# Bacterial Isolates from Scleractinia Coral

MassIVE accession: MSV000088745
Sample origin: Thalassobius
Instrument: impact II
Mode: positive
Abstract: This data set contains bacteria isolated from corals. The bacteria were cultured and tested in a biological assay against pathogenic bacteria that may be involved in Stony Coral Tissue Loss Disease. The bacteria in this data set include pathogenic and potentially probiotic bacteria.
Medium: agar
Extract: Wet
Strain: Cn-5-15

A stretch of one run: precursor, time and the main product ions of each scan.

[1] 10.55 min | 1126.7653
376.259 10000, 377.263 2172, 394.270 288, 751.510 2058

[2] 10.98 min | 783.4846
138.022 1165, 156.032 10000, 374.235 246, 392.246 4150

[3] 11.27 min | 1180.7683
156.033 10000, 394.262 6431, 787.517 1117

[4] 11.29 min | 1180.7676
156.033 10000, 394.262 6938, 787.515 1182

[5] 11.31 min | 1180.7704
156.032 10000, 158.029 345, 394.262 6426, 787.515 1182

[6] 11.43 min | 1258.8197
156.033 10000, 158.029 414, 420.277 7090, 839.546 1539

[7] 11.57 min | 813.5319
156.033 10000, 392.252 372, 394.261 1560, 420.277 1921

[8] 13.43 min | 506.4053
73.028 225, 86.096 293, 104.107 10000, 132.102 1982, 506.405 4395

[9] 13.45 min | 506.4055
73.028 247, 86.096 364, 104.107 10000, 132.102 2120, 506.405 5078

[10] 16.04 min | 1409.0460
280.264 288, 563.504 10000, 704.523 1298

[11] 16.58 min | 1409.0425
563.502 10000, 704.520 1124

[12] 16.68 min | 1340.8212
280.264 233, 563.504 10000, 704.522 5142, 1340.819 2062

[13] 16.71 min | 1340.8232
563.504 10000, 704.522 5068, 1340.821 2185

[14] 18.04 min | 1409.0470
280.263 210, 563.503 10000, 704.521 1106

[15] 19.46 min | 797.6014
70.065 439, 115.086 3552, 184.073 10000, 797.606 2759

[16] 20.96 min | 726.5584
95.086 329, 121.102 210, 197.081 1454, 235.097 10000, 726.558 1732

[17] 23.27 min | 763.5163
101.071 10000, 115.087 3264, 289.217 440, 729.577 2037
